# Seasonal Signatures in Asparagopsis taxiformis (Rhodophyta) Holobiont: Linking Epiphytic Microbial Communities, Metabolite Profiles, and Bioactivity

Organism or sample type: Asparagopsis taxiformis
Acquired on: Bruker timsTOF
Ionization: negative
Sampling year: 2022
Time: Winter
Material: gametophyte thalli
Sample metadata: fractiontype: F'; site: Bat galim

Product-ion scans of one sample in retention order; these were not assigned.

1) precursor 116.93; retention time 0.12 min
strong (>30%): 116.92

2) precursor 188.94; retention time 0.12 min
strong (>30%): 126.91

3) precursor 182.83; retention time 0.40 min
strong (>30%): 182.83 182.82 101.92

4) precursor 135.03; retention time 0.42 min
strong (>30%): 135.03

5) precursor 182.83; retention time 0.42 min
strong (>30%): 182.82 180.84 136.92

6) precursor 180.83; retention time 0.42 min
strong (>30%): 180.84 178.84 162.84

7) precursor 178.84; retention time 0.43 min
strong (>30%): 178.84

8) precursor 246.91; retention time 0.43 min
strong (>30%): 202.92

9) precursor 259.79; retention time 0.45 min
strong (>30%): 188.92 178.91 176.92

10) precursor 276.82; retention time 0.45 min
strong (>30%): 179.87 177.87 162.84 160.84 126.90
medium (5-30%): 276.80 193.93 172.85 172.84 170.84 150.92 126.85

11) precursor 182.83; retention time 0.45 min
strong (>30%): 182.82

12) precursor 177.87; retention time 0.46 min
strong (>30%): 160.84
medium (5-30%): 177.87 130.95

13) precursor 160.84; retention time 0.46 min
strong (>30%): 160.84

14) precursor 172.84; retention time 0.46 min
strong (>30%): 172.84 128.89

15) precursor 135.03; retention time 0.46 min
strong (>30%): 134.96

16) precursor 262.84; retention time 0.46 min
strong (>30%): 218.83 126.91
medium (5-30%): 172.84
weak (<5%): 220.83 180.83 174.84

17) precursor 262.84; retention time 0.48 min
strong (>30%): 218.83 126.91
medium (5-30%): 220.83 172.84

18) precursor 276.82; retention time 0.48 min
strong (>30%): 172.84 126.91
medium (5-30%): 276.80 170.85
weak (<5%): 216.83 214.83 177.87 150.92 113.02

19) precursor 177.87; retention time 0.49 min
strong (>30%): 104.97

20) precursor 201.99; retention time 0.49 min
strong (>30%): 103.00

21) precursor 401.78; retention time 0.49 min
strong (>30%): 272.84 190.92 172.85 146.93
medium (5-30%): 281.07 220.97 184.82 182.82 180.83 170.85 129.06 126.90 116.98 112.98

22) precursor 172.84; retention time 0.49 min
strong (>30%): 172.84 128.89
medium (5-30%): 159.84
weak (<5%): 173.19 157.97 156.99 129.90 126.90 108.27

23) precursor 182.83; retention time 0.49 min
strong (>30%): 182.83

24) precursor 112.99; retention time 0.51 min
strong (>30%): 112.98

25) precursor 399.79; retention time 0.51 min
strong (>30%): 272.84 270.84 190.92 188.92 146.93 126.90
medium (5-30%): 191.02 182.83 174.84 160.84 158.85 146.95 144.91 135.03 120.91 116.98

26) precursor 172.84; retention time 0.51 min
strong (>30%): 172.84 170.84
medium (5-30%): 155.95 130.89 128.89 126.90 112.99
weak (<5%): 170.79 128.08 101.10

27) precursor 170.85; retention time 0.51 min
strong (>30%): 170.84 126.90
medium (5-30%): 155.95 127.96
weak (<5%): 156.03 141.96

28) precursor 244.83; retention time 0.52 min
strong (>30%): 172.84 126.90
medium (5-30%): 174.84
weak (<5%): 104.62

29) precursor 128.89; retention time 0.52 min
strong (>30%): 126.91

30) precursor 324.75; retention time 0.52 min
strong (>30%): 126.90
medium (5-30%): 252.83 228.83 222.91 220.91 220.82 218.83 218.83 198.91 184.82 182.82 174.84 173.85 162.84 150.92

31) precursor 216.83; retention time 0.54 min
strong (>30%): 172.84
medium (5-30%): 174.84

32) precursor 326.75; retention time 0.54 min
strong (>30%): 126.91 112.98
medium (5-30%): 294.93 170.84 110.98

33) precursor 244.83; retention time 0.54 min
strong (>30%): 172.84 126.91

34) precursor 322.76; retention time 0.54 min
strong (>30%): 126.90
medium (5-30%): 240.92 218.83 217.84 184.82 174.84 172.84

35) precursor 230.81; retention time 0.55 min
strong (>30%): 230.81 126.90

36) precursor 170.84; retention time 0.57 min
strong (>30%): 170.84 126.90

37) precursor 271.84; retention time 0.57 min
strong (>30%): 126.91
medium (5-30%): 254.82 200.82 175.87 138.02

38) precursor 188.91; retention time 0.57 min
strong (>30%): 126.91

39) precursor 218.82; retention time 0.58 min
strong (>30%): 174.84

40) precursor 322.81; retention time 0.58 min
strong (>30%): 126.90
medium (5-30%): 184.82

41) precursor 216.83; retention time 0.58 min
strong (>30%): 174.84 172.84 170.85

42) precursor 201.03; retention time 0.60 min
strong (>30%): 126.90

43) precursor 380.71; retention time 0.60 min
strong (>30%): 126.91
medium (5-30%): 380.71

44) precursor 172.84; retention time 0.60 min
strong (>30%): 172.84 128.89

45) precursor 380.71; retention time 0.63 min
strong (>30%): 380.71 126.90

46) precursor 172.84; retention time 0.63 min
strong (>30%): 128.89

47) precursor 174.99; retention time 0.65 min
strong (>30%): 174.84

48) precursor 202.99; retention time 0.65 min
strong (>30%): 174.99 156.98

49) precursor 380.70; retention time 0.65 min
strong (>30%): 380.71 126.91

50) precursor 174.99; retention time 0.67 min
strong (>30%): 174.84

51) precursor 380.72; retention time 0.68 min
strong (>30%): 126.91
medium (5-30%): 380.71
